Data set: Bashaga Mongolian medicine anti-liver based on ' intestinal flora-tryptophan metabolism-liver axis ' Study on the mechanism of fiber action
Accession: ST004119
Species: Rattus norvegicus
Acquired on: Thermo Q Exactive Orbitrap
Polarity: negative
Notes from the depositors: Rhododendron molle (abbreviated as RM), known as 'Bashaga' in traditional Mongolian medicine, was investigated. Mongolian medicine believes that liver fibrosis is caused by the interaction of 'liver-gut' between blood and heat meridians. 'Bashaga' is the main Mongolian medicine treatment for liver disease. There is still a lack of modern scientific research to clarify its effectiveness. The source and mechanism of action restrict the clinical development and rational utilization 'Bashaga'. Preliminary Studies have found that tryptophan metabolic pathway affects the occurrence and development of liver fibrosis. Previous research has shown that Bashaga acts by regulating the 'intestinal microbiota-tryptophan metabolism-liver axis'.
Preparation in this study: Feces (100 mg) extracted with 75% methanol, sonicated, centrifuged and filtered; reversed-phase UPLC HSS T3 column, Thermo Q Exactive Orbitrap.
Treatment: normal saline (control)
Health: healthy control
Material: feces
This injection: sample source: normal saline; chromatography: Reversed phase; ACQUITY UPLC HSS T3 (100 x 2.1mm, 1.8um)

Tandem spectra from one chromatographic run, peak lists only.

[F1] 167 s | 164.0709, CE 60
strong (>30%): 61.9869
medium (5-30%): 87.9239 92.3434
weak (<5%): 53.1655 55.2923 67.4231 69.2127 70.5070 82.9592 137.5459 161.7621

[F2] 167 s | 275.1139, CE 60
strong (>30%): 59.0123 64.8866 79.9556 80.9638 82.0136 85.9281

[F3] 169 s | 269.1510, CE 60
strong (>30%): 58.0282 79.9558
medium (5-30%): 66.0332 80.9638 176.1965

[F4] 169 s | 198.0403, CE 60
strong (>30%): 82.0284
medium (5-30%): 61.9868 81.0205

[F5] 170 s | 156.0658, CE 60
strong (>30%): 61.9868 86.4769 143.9669 148.4738

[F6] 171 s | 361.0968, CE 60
strong (>30%): 80.9637
medium (5-30%): 61.9867 79.9559
weak (<5%): 217.2696 314.1663

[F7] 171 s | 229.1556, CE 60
strong (>30%): 79.9558 80.9637 82.5617 84.1215 92.3447 109.6737 119.9190

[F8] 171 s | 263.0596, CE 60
strong (>30%): 79.9559 80.9638
medium (5-30%): 51.9305 69.0329 87.9241 96.9586 103.9044

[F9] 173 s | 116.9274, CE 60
strong (>30%): 99.9244
medium (5-30%): 100.9245 116.9273

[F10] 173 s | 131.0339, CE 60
strong (>30%): 87.0437
medium (5-30%): 55.5545 59.0814 59.6566 61.7123 69.2666 70.0608 76.5371 98.7083

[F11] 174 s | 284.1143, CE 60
strong (>30%): 79.9560 94.0284 96.9587 108.0440 138.0549
medium (5-30%): 53.9987 80.0493 80.9637 96.0438 106.0282 115.1546 244.9535

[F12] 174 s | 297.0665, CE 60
strong (>30%): 79.9557 92.0242 108.0190 126.0296 135.0304
medium (5-30%): 50.9460 51.0431 61.9869 69.8793 80.9637 107.9655 160.0196

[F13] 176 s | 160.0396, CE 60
strong (>30%): 61.9869
medium (5-30%): 69.0596 131.0363 132.0164 137.9277 160.0389
weak (<5%): 54.0432

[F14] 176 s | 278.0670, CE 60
strong (>30%): 79.9559 80.9636 132.0445 144.0443 160.0394 174.0554
medium (5-30%): 61.9870 87.9239 96.9591 118.1037 131.0365 145.0517 173.0480

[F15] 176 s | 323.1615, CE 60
strong (>30%): 79.9559 80.9638 96.9588 122.0473 123.0554
medium (5-30%): 61.9870 97.8742 108.0318 129.1219 149.0708 170.0204 197.8155

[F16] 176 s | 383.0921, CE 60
strong (>30%): 79.9559 80.9637
medium (5-30%): 61.9869 82.0204 103.0194 122.9178 151.9857 196.1329 234.1704 281.9576

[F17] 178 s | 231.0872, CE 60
strong (>30%): 79.9560 80.9637 94.0648 99.9242
medium (5-30%): 105.8759 152.0107

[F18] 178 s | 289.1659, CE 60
strong (>30%): 79.9561 80.9637
medium (5-30%): 59.7209 71.1756 79.2927 92.3409

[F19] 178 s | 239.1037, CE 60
strong (>30%): 61.9868 66.0335 101.9235
medium (5-30%): 77.0148 80.9638 99.9459 121.0395 154.8464 174.0321 199.1795 206.0320

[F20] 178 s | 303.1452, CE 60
strong (>30%): 79.9559 80.9638
medium (5-30%): 59.0123
weak (<5%): 86.9864 145.9269 207.8556

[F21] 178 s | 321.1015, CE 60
strong (>30%): 79.9560 80.9638
medium (5-30%): 79.9331 96.9587
weak (<5%): 76.8712

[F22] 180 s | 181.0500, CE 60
strong (>30%): 61.9869 87.9238 104.9266
medium (5-30%): 57.9772 66.0333 92.9183 123.9450 134.0363 154.0238 157.0504 166.8732

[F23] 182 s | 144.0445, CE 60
strong (>30%): 116.0493 144.0443
weak (<5%): 99.9241 115.9195 117.0526

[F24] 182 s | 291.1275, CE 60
strong (>30%): 80.9638
medium (5-30%): 79.9560

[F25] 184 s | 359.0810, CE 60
strong (>30%): 79.9559 80.9638
medium (5-30%): 51.0217 58.0612 303.9680 326.7246

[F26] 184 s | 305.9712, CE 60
strong (>30%): 160.0394
medium (5-30%): 79.9560 80.9637 96.9587 118.0286 119.0490 132.0444 134.0596 144.0444 146.0236 147.0315 159.0316 161.0434 162.0553 202.9668 215.9751
weak (<5%): 131.0369

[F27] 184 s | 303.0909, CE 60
strong (>30%): 79.9559 80.9635
medium (5-30%): 160.0393
weak (<5%): 59.0122 65.0637 175.8617 184.9318 187.0861

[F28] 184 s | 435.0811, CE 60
strong (>30%): 79.9558 160.0396 162.0557
medium (5-30%): 66.0052 80.9639 96.9586 118.0282 119.0490 120.0441 132.0446 134.0600 147.0315 159.0315 230.1919 299.8263

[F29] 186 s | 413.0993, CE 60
strong (>30%): 79.9559 118.0285 120.0450 134.0602 147.0316 160.0398 162.0548
medium (5-30%): 61.9870 72.9694 74.0521 132.0444 141.8913 144.0444

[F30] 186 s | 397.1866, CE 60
strong (>30%): 50.9827 57.0728 58.0042 61.9868 72.0311 79.9560 80.9638 89.9030

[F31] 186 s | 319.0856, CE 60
strong (>30%): 79.9558 80.9637
medium (5-30%): 96.9586
weak (<5%): 141.9221 167.1908 227.7966 304.0145

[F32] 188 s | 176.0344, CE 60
strong (>30%): 73.8775 90.0334 91.0174 97.9232 131.0366

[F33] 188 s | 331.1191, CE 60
strong (>30%): 79.9558 80.9635 81.0331
medium (5-30%): 93.0329 109.0286 123.0434 152.8563 164.1049 175.9347

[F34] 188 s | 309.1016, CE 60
strong (>30%): 79.9559 80.9636 96.9587
weak (<5%): 59.0125 74.9570 176.9771 223.0392 241.1723

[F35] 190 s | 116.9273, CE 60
strong (>30%): 99.9244
medium (5-30%): 100.9245 116.9272

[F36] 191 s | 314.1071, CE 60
strong (>30%): 79.9559
medium (5-30%): 80.9635

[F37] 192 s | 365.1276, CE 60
strong (>30%): 79.9558 80.9637 96.9588
medium (5-30%): 61.9869 64.9000 99.9243 124.8985 217.1358 221.8252 234.2761

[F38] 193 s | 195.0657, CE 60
strong (>30%): 81.0331 103.9188
medium (5-30%): 59.0125 61.9870 116.0489 123.0441
weak (<5%): 79.9558 82.0364 91.0539 93.0331

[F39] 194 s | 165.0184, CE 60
strong (>30%): 77.0381 121.0280
medium (5-30%): 61.9869 126.8789

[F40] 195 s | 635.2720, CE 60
strong (>30%): 61.9869 110.0597 118.0655 120.0805
medium (5-30%): 65.9956 80.9636 82.0646 122.0604 237.1036 251.1197 399.2732 465.9006

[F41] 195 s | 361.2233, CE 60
strong (>30%): 57.0331 61.9870 79.9561 80.9637
medium (5-30%): 59.0123 71.0488 81.0330 83.0487 96.9589 171.1029 198.1414 287.2266 351.3543

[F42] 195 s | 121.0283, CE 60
strong (>30%): 121.0284
medium (5-30%): 83.6058 93.0344

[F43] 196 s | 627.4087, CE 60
strong (>30%): 61.9869

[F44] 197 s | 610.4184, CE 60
strong (>30%): 50.3336 60.1137 92.3428 119.6453 139.6266 188.7194 435.5864 445.3128

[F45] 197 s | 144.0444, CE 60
strong (>30%): 116.0493 144.0444
medium (5-30%): 117.0530

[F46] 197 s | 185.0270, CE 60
strong (>30%): 79.9559
medium (5-30%): 121.0645
weak (<5%): 119.0491 185.0273

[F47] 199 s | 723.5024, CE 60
strong (>30%): 175.1676 186.8801 189.8083 210.9117 230.9752 361.7264

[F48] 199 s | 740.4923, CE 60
strong (>30%): 61.9869

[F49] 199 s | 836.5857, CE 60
strong (>30%): 58.0284 91.9084 112.0756 129.1025 252.7658 353.3984

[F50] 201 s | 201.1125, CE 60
strong (>30%): 52.3264 52.4667 54.5581 56.2143 57.0330 59.0122 59.1033 66.3294 67.1560 77.2574 94.1302 115.7232

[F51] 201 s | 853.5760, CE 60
strong (>30%): 61.9869

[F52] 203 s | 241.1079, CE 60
strong (>30%): 59.0124
medium (5-30%): 81.0332 83.0488 103.9188 109.0642 135.0804
weak (<5%): 61.9870 118.0739 133.0654 181.0860

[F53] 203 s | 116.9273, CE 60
strong (>30%): 99.9244
medium (5-30%): 100.9245 116.9272

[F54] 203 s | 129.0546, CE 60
strong (>30%): 50.9075 51.9629 53.0282 53.0483 61.9869

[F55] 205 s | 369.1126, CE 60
strong (>30%): 79.9559
medium (5-30%): 80.9636
weak (<5%): 96.9586 136.0760 200.0383

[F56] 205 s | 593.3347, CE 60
strong (>30%): 59.0124 94.0648 120.0809
medium (5-30%): 61.9869 79.9557 80.9638 96.0808 124.0754 132.0801 134.0965 135.9319 170.8217 198.9072 238.9494 530.2289 542.9948

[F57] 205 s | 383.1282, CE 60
strong (>30%): 61.9869 79.9559 80.9638
medium (5-30%): 65.8958 81.0660 109.0524 124.0755

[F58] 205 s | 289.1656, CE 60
strong (>30%): 79.9558 96.9588 144.0443
medium (5-30%): 59.0124 80.9637 110.1301 116.0491 131.0361 146.0603 183.0821
weak (<5%): 82.0731 174.1517

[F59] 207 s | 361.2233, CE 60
strong (>30%): 61.9869 79.9558 80.9636
medium (5-30%): 57.0331 59.0124 69.9636 73.0279 73.9771 74.0503 96.9584

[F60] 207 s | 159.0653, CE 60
strong (>30%): 61.9869
medium (5-30%): 73.5656 84.8507 92.3400 92.3448 101.7622 115.0754 115.5862
